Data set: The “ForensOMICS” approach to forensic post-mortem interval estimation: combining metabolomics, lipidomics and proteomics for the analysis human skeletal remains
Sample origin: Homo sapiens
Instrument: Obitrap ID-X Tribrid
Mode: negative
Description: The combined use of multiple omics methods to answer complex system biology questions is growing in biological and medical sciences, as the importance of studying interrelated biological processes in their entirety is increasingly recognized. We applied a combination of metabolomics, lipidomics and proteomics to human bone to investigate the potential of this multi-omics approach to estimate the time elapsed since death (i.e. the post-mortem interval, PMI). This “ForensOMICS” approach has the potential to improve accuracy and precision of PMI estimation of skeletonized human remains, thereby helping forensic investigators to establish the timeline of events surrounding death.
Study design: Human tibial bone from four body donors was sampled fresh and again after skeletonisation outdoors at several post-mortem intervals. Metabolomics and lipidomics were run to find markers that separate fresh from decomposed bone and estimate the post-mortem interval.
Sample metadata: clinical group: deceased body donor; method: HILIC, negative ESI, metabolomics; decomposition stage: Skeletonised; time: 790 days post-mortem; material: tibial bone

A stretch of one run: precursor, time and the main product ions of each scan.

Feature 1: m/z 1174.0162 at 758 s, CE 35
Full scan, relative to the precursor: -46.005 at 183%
-----
(204.257 1377)
(244.140 1340)
(247.856 1222)
(281.247 8110)
(299.256 1454)
(328.224 1208)
(475.021 1457)
(498.834 1493)
(560.770 1411)
(563.501 1511)
(767.925 1560)
(969.730 1518)
(1127.879 1974)
(1128.012 9999)
-----

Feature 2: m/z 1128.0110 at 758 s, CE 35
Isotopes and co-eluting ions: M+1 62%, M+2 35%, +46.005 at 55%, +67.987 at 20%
-----
(178.094 3506)
(258.326 3830)
(266.309 3139)
(281.247 9999)
(286.133 3022)
(474.339 3213)
(536.292 2983)
(563.506 3391)
(611.748 3208)
(628.633 3276)
(675.392 3252)
(917.450 3122)
(987.675 3576)
(1128.009 8993)
-----

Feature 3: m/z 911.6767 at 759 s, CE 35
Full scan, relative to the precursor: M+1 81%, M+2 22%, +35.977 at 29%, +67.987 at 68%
-----
(104.054 4484)
(127.891 5283)
(162.143 6147)
(181.153 6298)
(193.159 7240)
(214.121 7480)
(372.145 9716)
(758.506 9179)
(901.389 9999)
-----

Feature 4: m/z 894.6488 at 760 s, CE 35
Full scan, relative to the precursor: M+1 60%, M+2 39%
-----
(97.087 4206)
(103.108 4880)
(126.015 6166)
(146.840 6830)
(148.969 6367)
(161.904 7157)
(166.961 6161)
(487.426 9999)
(656.015 8764)
-----

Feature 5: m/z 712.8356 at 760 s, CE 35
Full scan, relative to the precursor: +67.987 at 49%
-----
(104.920 1847)
(124.057 1949)
(125.155 2279)
(165.123 1673)
(174.956 6342)
(216.884 1629)
(229.758 1860)
(292.230 1514)
(304.914 9999)
(306.282 1835)
(334.898 1529)
(372.901 2890)
(397.849 1831)
(440.889 2062)
-----

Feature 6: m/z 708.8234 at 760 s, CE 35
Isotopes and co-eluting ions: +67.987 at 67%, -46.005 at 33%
-----
(109.102 3388)
(116.896 3935)
(125.064 4423)
(164.928 9999)
(174.956 9145)
(232.915 6821)
(273.847 3728)
(344.882 3061)
(368.889 6005)
(448.230 3589)
-----

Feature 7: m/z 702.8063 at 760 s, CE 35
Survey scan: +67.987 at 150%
-----
(95.916 3576)
(125.142 4738)
(145.059 3833)
(162.068 3628)
(164.927 7690)
(174.956 7314)
(235.010 3881)
(294.885 8725)
(304.914 9999)
(480.743 3891)
(494.182 3979)
(501.917 4421)
(525.909 3842)
(589.152 4023)
-----

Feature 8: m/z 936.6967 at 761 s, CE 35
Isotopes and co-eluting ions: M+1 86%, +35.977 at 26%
-----
(104.865 5434)
(104.898 4348)
(125.848 5908)
(178.046 7450)
(180.182 7900)
(378.686 8324)
(387.001 9428)
(480.336 8173)
(855.784 9999)
-----

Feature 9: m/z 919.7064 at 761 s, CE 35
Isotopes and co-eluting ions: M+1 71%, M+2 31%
-----
(610.509 261)
(628.523 221)
(741.604 2324)
(742.607 9999)
(874.702 4821)
-----

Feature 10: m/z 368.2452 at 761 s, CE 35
-----
(72.097 4492)
(224.076 9799)
(296.097 8027)
(324.093 9999)
(324.122 3855)
(356.156 3818)
-----

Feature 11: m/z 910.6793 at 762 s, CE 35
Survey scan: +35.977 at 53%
-----
(95.020 4868)
(176.897 8163)
(378.093 9403)
(635.026 9716)
(770.717 9999)
(775.800 9560)
-----

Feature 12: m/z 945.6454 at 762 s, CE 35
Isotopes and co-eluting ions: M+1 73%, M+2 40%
-----
(102.662 394)
(107.184 490)
(112.985 1374)
(125.019 420)
(126.674 440)
(128.808 515)
(140.440 396)
(142.662 419)
(164.485 491)
(172.585 501)
(173.406 9999)
(221.296 559)
(266.707 588)
(285.581 600)
-----

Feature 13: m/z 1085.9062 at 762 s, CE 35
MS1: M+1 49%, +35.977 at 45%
-----
(111.048 1803)
(170.813 2110)
(209.102 2245)
(275.760 2224)
(293.037 2927)
(355.986 2627)
(567.439 6699)
(760.922 2362)
(837.730 9999)
(861.550 2563)
(1085.907 9335)
-----

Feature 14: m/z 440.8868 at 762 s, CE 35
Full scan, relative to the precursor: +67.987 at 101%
-----
(95.992 511)
(133.897 557)
(146.934 592)
(146.960 3322)
(160.895 537)
(174.955 9530)
(230.183 639)
(245.849 665)
(260.863 529)
(287.307 534)
(304.912 9999)
(314.263 580)
(354.925 565)
(435.856 534)
-----

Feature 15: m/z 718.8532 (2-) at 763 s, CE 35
-----
(147.288 2583)
(147.296 2756)
(147.306 3925)
(147.315 7499)
(147.324 2264)
(172.367 2505)
(173.400 3628)
(173.409 9999)
(174.955 6928)
(242.942 5600)
(310.930 5151)
(378.914 3264)
(672.359 5073)
(816.703 2218)
-----

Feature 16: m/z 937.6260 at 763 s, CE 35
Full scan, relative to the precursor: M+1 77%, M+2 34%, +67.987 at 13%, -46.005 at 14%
-----
(157.840 491)
(325.993 787)
(473.426 674)
(532.611 638)
(738.440 715)
(745.214 756)
(779.351 699)
(876.588 735)
(892.622 9999)
-----

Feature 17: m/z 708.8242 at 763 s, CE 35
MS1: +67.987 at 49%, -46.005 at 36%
-----
(90.876 2656)
(125.152 2544)
(140.834 2561)
(141.885 2680)
(164.927 5371)
(174.956 9999)
(207.975 3432)
(232.915 3740)
(289.191 2798)
(300.903 4372)
(363.156 3359)
(368.890 8466)
(384.798 2854)
(683.923 2710)
-----

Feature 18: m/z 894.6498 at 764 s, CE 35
-----
(92.009 3859)
(97.885 4162)
(135.156 5063)
(139.843 4934)
(147.151 6469)
(187.065 6279)
(205.819 6308)
(228.817 6596)
(417.923 8110)
(451.178 7509)
(479.904 9999)
(503.081 9535)
(723.639 8188)
-----

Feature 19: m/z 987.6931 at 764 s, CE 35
-----
(112.985 502)
(171.827 202)
(200.180 238)
(263.023 241)
(524.064 291)
(687.484 325)
(873.242 311)
(941.780 9999)
-----

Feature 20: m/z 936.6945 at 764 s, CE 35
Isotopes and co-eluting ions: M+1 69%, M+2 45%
-----
(94.129 3125)
(96.882 4196)
(114.860 6113)
(136.878 5761)
(205.817 7690)
(255.274 7006)
(382.337 7704)
(395.880 7172)
(458.713 7548)
(710.627 7485)
(742.610 7568)
(800.390 9999)
(922.607 8661)
-----

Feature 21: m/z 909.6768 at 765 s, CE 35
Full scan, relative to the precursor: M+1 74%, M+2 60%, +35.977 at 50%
-----
(125.101 6074)
(129.048 6083)
(388.371 9999)
(536.791 9955)
-----

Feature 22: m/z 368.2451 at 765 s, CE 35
-----
(199.045 6131)
(224.076 9999)
(296.098 5346)
(324.091 8657)
-----

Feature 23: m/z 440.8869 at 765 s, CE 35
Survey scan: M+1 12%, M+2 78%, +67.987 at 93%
-----
(96.133 438)
(146.960 2500)
(173.879 414)
(174.955 9999)
(231.052 477)
(287.004 437)
(304.913 7646)
-----

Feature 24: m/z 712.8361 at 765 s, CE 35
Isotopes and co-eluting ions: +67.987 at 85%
-----
(96.044 1644)
(174.956 6645)
(304.914 9999)
(372.902 2234)
(440.890 2973)
(534.640 1808)
(645.881 2448)
-----

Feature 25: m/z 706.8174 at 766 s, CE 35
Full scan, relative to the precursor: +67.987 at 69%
-----
(146.109 3127)
(174.956 6850)
(304.914 9999)
(434.870 6362)
(492.090 3342)
(502.859 5878)
(659.760 3877)
-----

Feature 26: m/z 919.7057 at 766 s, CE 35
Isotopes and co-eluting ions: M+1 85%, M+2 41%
-----
(610.509 387)
(741.604 2002)
(742.607 9999)
(760.617 233)
(874.702 4904)
-----

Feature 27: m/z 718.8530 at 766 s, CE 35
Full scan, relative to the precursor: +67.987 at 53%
-----
(93.108 1916)
(146.961 2018)
(174.956 9999)
(231.200 2084)
(242.944 5834)
(258.303 1555)
(310.912 1617)
(310.931 4858)
(312.903 1788)
(331.297 1783)
(355.258 1844)
(378.359 1737)
(378.918 2641)
(509.368 1854)
-----

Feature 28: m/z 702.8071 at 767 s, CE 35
-----
(86.032 4089)
(119.132 3547)
(152.155 4487)
(164.927 5224)
(174.956 9999)
(294.885 4477)
(304.913 7929)
(430.862 6396)
(519.265 3940)
(572.988 3899)
-----

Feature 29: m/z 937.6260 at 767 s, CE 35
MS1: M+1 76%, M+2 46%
-----
(95.882 382)
(106.091 411)
(110.051 414)
(111.934 456)
(154.051 651)
(227.836 663)
(283.953 654)
(462.044 707)
(760.523 1792)
(802.577 772)
(892.621 9999)
-----

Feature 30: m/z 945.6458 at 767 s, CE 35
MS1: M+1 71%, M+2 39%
-----
(95.086 3967)
(112.985 9687)
(139.875 5429)
(166.815 7031)
(177.149 6108)
(185.213 7070)
(244.075 7055)
(262.295 6498)
(597.918 7416)
(767.935 7441)
(778.539 9999)
(847.149 9052)
-----

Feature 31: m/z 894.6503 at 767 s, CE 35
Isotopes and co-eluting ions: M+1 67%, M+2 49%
-----
(109.858 5449)
(153.037 6464)
(161.002 7973)
(254.087 7758)
(347.334 9003)
(369.014 9999)
(377.909 8964)
(400.828 7963)
(455.956 9330)
(554.009 8505)
-----

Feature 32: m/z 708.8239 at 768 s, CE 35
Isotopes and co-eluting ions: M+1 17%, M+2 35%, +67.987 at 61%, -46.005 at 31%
-----
(126.105 3081)
(131.051 3610)
(164.927 9999)
(174.956 8647)
(190.890 2712)
(232.914 4675)
(242.945 2651)
(265.754 2661)
(300.902 3000)
(335.336 2844)
(368.889 6342)
(502.538 2634)
(545.032 2988)
(628.905 3850)
-----

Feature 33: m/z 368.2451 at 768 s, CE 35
-----
(68.059 2156)
(151.086 2391)
(159.038 2695)
(199.044 3427)
(224.076 5849)
(233.201 2107)
(296.097 3811)
(324.092 9999)
-----

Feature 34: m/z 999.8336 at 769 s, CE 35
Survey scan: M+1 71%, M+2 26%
-----
(123.141 1321)
(128.117 1429)
(128.152 1577)
(240.991 2060)
(242.237 1963)
(248.722 1957)
(271.130 2285)
(424.958 2512)
(453.208 2107)
(478.835 2252)
(500.813 2099)
(729.544 9999)
(862.718 2198)
(999.839 7206)
-----

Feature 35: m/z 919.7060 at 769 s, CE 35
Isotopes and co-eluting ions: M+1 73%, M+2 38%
-----
(610.512 294)
(741.603 1898)
(742.607 9999)
(874.703 4487)
-----

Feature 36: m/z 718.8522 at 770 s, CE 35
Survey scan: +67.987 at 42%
-----
(90.120 3032)
(101.973 3581)
(159.953 3774)
(172.152 3525)
(174.956 9999)
(242.944 6699)
(310.930 6030)
(378.920 5727)
(428.882 4680)
(535.492 3718)
(672.359 5278)
-----

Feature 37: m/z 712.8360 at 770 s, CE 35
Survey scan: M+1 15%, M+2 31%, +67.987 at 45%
-----
(93.007 2868)
(102.105 2223)
(114.033 2505)
(120.151 2602)
(174.956 4794)
(304.915 9999)
(344.281 2671)
(440.890 2793)
(463.961 2383)
(586.115 2580)
-----

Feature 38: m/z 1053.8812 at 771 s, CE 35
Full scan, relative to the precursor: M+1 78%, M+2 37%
-----
(101.025 493)
(125.137 635)
(127.905 507)
(131.067 637)
(142.910 524)
(153.808 608)
(191.846 720)
(291.195 696)
(363.863 806)
(415.383 817)
(488.457 926)
(495.333 772)
(954.688 1029)
(1053.881 9999)
-----

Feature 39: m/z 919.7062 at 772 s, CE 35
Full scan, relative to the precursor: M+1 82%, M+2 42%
-----
(125.012 221)
(149.893 222)
(246.729 255)
(338.867 258)
(355.419 292)
(439.084 269)
(442.786 255)
(741.603 1691)
(742.606 2944)
(743.606 9999)
(875.703 5849)
-----

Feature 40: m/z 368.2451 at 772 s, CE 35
-----
(66.008 4146)
(192.775 4648)
(224.076 9999)
(296.097 7831)
(314.992 4373)
(324.091 7955)
-----

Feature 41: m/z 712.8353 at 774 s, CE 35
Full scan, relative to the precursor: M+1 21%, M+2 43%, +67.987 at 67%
-----
(83.957 1535)
(122.005 1537)
(142.036 1631)
(174.956 6606)
(277.238 1640)
(304.914 9999)
(362.065 1988)
(424.656 2065)
-----

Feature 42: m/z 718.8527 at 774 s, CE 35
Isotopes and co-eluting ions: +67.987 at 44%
-----
(104.849 1548)
(118.869 1695)
(174.956 9999)
(190.180 1617)
(194.807 1865)
(233.146 2149)
(242.944 3945)
(310.932 2407)
(378.918 2265)
(491.140 1848)
(507.420 1697)
(610.760 1788)
(644.886 2055)
-----

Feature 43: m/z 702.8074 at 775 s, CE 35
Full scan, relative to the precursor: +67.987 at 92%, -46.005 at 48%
-----
(174.956 3950)
(275.111 3466)
(294.885 4672)
(304.915 9999)
(350.394 3112)
(379.897 3315)
(491.013 3071)
(491.496 3388)
(551.647 3974)
-----

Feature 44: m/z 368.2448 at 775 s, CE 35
-----
(82.003 3008)
(296.096 3625)
(310.706 2793)
(324.091 9999)
-----

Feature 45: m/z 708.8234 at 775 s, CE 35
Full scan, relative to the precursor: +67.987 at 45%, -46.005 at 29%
-----
(122.040 5283)
(140.914 3928)
(141.034 4345)
(164.927 9579)
(174.956 9999)
(199.050 4062)
(232.914 7519)
(290.877 5663)
(300.901 4309)
(368.889 7123)
(550.163 4594)
-----

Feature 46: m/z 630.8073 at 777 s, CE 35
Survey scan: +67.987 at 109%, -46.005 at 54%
-----
(120.924 4082)
(164.926 9999)
(174.955 4382)
(177.186 5229)
(320.291 4060)
(339.763 4880)
(505.467 4653)
-----

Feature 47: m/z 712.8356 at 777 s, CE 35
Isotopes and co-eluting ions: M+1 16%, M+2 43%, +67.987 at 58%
-----
(81.925 1181)
(85.989 1094)
(127.087 1109)
(138.156 1354)
(140.171 1123)
(174.956 5580)
(192.024 1219)
(286.294 1330)
(304.915 9999)
(372.902 2157)
(397.658 1501)
(440.004 1468)
(440.889 2181)
(654.837 1317)
-----

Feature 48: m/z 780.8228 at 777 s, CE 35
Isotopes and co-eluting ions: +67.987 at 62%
-----
(174.955 5991)
(293.875 3091)
(304.912 9999)
(372.899 3903)
(440.886 4243)
(449.262 3252)
(467.869 3540)
(512.515 3020)
(545.867 2951)
(621.670 2925)
(638.896 3115)
(706.396 3269)
(712.210 3078)
(731.036 3117)
-----

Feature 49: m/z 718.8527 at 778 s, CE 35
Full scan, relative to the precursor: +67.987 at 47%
-----
(173.103 1617)
(174.956 9999)
(178.781 1859)
(194.769 1714)
(221.258 1985)
(242.944 4729)
(310.930 2837)
(378.918 3784)
(393.833 1880)
(511.370 1810)
(602.616 1847)
(656.432 1941)
-----

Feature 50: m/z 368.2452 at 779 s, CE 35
-----
(224.076 5517)
(296.097 3410)
(324.092 9999)
(356.081 2182)
(366.702 1877)
-----

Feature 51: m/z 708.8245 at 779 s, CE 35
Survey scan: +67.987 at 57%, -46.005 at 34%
-----
(153.848 3532)
(164.927 7031)
(174.956 9999)
(232.914 5537)
(242.944 5663)
(436.875 5483)
(496.901 3989)
(677.551 4519)
-----

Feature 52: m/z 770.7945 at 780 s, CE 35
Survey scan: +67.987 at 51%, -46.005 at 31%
-----
(98.869 1905)
(152.150 3208)
(174.955 7431)
(294.884 3838)
(304.912 9999)
(333.360 3838)
(492.651 5014)
-----

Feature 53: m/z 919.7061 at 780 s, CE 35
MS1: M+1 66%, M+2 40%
-----
(610.510 231)
(628.522 218)
(741.604 2203)
(742.607 9999)
(874.702 4834)
-----

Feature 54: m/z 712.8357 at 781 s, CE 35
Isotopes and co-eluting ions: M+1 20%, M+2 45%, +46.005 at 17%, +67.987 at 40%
-----
(82.042 1565)
(90.040 1557)
(90.094 1385)
(136.052 1339)
(153.821 1305)
(174.956 8232)
(246.879 1366)
(291.680 1673)
(304.915 9999)
(372.901 1970)
(440.888 1980)
(621.224 1549)
-----

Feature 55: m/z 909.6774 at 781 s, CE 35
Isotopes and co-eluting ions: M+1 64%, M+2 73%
-----
(116.129 5947)
(150.198 6576)
(175.225 8490)
(211.221 7338)
(220.767 7343)
(541.840 9643)
(569.937 8612)
(798.809 9999)
(901.604 9237)
-----

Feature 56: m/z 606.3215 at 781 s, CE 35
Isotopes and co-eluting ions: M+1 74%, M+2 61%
-----
(104.048 9716)
(207.262 7797)
(218.759 8100)
(226.012 8876)
(380.009 8554)
(470.515 8583)
(474.655 9999)
(497.301 9330)
(570.349 9521)
-----

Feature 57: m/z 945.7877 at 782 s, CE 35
-----
(105.849 304)
(112.985 2208)
(125.068 288)
(182.094 449)
(744.296 475)
(945.787 9999)
-----

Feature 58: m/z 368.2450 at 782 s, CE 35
-----
(104.078 3868)
(224.076 9711)
(296.098 5687)
(324.092 9999)
-----

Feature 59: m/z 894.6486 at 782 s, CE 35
-----
(125.964 6576)
(129.089 7714)
(189.872 9364)
(195.989 9804)
(205.060 9896)
(275.141 9735)
(354.760 9169)
(558.532 9999)
-----

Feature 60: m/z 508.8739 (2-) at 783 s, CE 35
-----
(106.054 267)
(106.665 305)
(173.409 2192)
(174.955 5219)
(231.947 336)
(269.589 396)
(304.912 9999)
(359.339 376)
(372.900 1199)
(436.329 382)
(478.398 410)
(604.586 559)
(643.085 469)
(728.695 454)
-----

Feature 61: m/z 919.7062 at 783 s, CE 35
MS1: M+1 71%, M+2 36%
-----
(609.505 258)
(610.509 213)
(628.520 248)
(741.604 1953)
(742.606 9999)
(874.702 3972)
-----

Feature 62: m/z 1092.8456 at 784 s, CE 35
-----
(119.961 4792)
(143.069 5263)
(341.899 6093)
(341.943 6894)
(355.094 7157)
(444.420 7978)
(520.007 7475)
(590.616 6899)
(694.584 8876)
(902.514 8744)
(962.117 9999)
-----

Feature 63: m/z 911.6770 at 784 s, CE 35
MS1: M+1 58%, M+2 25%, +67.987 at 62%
-----
(95.008 4570)
(285.746 9032)
(317.111 9726)
(646.558 8886)
(857.859 9999)
-----

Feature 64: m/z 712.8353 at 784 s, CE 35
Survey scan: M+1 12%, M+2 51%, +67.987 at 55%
-----
(174.956 7821)
(177.223 1578)
(250.037 1449)
(304.915 9999)
(372.902 2256)
(440.887 2595)
(541.213 1466)
(642.857 1572)
(653.216 1835)
(702.450 1645)
-----

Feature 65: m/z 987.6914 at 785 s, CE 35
-----
(112.985 384)
(123.943 209)
(167.869 207)
(376.249 221)
(418.510 231)
(476.326 237)
(687.484 502)
(722.584 255)
(840.478 242)
(919.554 281)
(940.090 267)
(941.780 9999)
-----

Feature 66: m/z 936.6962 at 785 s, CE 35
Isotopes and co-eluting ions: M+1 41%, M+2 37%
-----
(105.955 6572)
(125.112 5654)
(153.906 7148)
(169.054 7094)
(191.941 7514)
(228.760 8398)
(251.122 8485)
(256.920 7856)
(295.858 9706)
(341.884 9999)
(341.909 8559)
(356.831 8529)
(630.965 9828)
(762.229 9828)
-----

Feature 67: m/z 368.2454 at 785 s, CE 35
-----
(102.123 3191)
(143.813 2705)
(197.947 3098)
(199.045 3684)
(224.076 6625)
(248.759 2995)
(296.097 5527)
(324.091 9999)
(328.780 2632)
-----

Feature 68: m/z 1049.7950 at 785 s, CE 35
-----
(125.137 4838)
(151.880 5893)
(160.844 7201)
(224.219 6303)
(234.227 6323)
(408.968 6523)
(452.891 6513)
(638.047 9999)
(904.649 7416)
-----

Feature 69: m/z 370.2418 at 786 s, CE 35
-----
(68.095 5995)
(70.912 6640)
(78.936 6044)
(112.985 9999)
(230.930 7016)
(352.120 7128)
-----

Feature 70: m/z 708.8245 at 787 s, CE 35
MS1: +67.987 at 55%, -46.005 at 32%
-----
(140.986 3659)
(164.927 9335)
(174.956 9999)
(219.194 4555)
(232.912 4550)
(240.843 4809)
(248.276 4006)
(267.304 3940)
(300.902 4226)
(368.889 8041)
(394.159 4248)
(415.961 3713)
(426.169 4096)
(508.291 3842)
-----

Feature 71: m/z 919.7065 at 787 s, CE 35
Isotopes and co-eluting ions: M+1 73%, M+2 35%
-----
(609.508 274)
(610.510 352)
(741.604 2252)
(742.607 9999)
(874.703 3913)
-----

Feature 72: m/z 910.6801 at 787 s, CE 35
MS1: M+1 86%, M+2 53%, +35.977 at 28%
-----
(97.137 5039)
(99.066 4016)
(100.931 3672)
(105.017 3654)
(121.100 5317)
(285.076 6396)
(345.411 7743)
(618.834 9516)
(693.923 9999)
-----

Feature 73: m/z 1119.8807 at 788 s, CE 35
-----
(119.897 446)
(126.124 348)
(215.997 485)
(317.924 513)
(321.760 500)
(480.584 586)
(636.915 562)
(792.920 676)
(941.780 9999)
(985.935 557)
-----

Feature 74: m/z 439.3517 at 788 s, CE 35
-----
(125.156 2619)
(162.032 2267)
(164.913 2390)
(166.923 9999)
(174.955 3784)
(234.911 5068)
-----

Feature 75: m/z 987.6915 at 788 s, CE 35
-----
(112.985 240)
(196.899 216)
(200.873 225)
(249.922 224)
(250.960 230)
(310.095 223)
(582.297 213)
(583.543 259)
(687.485 332)
(757.330 215)
(886.691 214)
(941.780 9999)
-----

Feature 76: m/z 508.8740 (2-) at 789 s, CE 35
-----
(151.618 287)
(173.407 2863)
(174.955 5082)
(199.739 309)
(227.672 364)
(266.984 329)
(304.912 9999)
(308.294 300)
(372.899 1119)
(440.886 444)
(527.330 305)
(557.722 373)
(631.793 341)
(714.459 334)
-----

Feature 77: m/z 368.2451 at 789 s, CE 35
-----
(90.115 3040)
(163.142 3251)
(224.076 4792)
(296.097 4222)
(324.091 9999)
-----

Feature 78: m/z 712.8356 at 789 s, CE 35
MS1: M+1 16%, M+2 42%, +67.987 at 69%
-----
(124.938 1319)
(124.944 1279)
(142.017 1152)
(146.960 1421)
(174.956 5410)
(304.914 9999)
(344.415 1225)
(372.899 1302)
(407.030 1318)
(440.890 1817)
(569.868 1407)
-----

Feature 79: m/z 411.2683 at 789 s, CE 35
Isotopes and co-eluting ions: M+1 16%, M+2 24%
-----
(78.918 9999)
(118.885 2425)
(192.036 2795)
(229.233 2612)
(287.789 2719)
(310.771 2617)
(322.801 2715)
(394.308 2517)
(404.077 2800)
-----

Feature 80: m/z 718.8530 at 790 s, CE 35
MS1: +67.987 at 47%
-----
(85.948 1534)
(174.956 9999)
(242.944 4914)
(291.740 1712)
(338.305 1871)
(378.919 2059)
(438.880 1745)
(446.907 2345)
-----

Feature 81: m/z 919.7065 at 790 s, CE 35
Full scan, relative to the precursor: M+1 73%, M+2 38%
-----
(610.509 304)
(741.604 2131)
(742.607 9999)
(874.703 4743)
-----

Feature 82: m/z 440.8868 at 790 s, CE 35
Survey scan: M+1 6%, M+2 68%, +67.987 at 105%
-----
(68.961 505)
(146.960 3020)
(149.016 427)
(150.876 475)
(174.955 9999)
(251.158 464)
(251.966 500)
(304.913 7743)
(309.764 492)
(378.103 517)
(407.468 548)
-----

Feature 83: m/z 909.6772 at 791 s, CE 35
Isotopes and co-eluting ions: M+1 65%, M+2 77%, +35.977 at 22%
-----
(99.027 4860)
(131.019 5429)
(137.001 6210)
(156.980 6542)
(168.882 6791)
(195.930 7260)
(250.731 7489)
(451.057 9989)
(461.818 9999)
(521.398 8549)
(559.930 9779)
(722.598 9823)
(791.114 8930)
-----

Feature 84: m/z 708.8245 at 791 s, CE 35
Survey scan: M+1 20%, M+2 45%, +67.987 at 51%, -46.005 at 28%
-----
(164.927 9999)
(174.956 7880)
(232.915 5707)
(242.944 3818)
(300.903 5756)
(368.892 4050)
(406.437 3794)
(521.803 3491)
(662.808 3784)
-----

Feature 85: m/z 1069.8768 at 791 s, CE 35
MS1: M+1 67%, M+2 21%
-----
(193.229 1019)
(204.816 1044)
(217.874 1081)
(225.225 1031)
(228.018 1081)
(232.930 1020)
(233.153 9999)
(273.983 975)
(486.807 1286)
(891.620 3134)
(933.665 1730)
(941.774 1276)
(1023.733 3054)
(1024.986 1174)
-----

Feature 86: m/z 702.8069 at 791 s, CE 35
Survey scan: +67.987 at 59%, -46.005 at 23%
-----
(132.893 2124)
(174.956 9999)
(176.147 2369)
(273.108 2414)
(294.884 5849)
(303.228 2524)
(304.914 6586)
(331.246 2319)
(380.929 2505)
(385.222 2458)
(388.359 2541)
(594.037 2494)
(688.042 2495)
-----

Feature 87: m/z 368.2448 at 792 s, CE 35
-----
(77.061 3430)
(105.013 4126)
(111.109 4111)
(211.926 3298)
(224.076 4780)
(296.096 4804)
(311.164 3847)
(324.091 9999)
-----

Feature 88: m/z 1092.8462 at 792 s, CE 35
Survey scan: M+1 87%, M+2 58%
-----
(150.900 6611)
(208.838 9242)
(283.758 8681)
(312.719 9999)
(314.720 8964)
(432.084 9545)
-----

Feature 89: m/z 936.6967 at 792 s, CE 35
-----
(106.873 5146)
(136.077 6806)
(161.990 8188)
(164.193 7758)
(231.767 8007)
(371.867 9369)
(386.995 9999)
-----

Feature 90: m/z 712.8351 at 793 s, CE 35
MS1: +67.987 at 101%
-----
(174.956 8012)
(304.914 9999)
(349.772 1975)
(372.902 3100)
(440.891 2444)
(491.890 1940)
-----

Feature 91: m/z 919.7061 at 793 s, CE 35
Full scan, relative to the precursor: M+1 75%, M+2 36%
-----
(610.511 317)
(741.605 2027)
(742.607 9999)
(874.703 4394)
-----
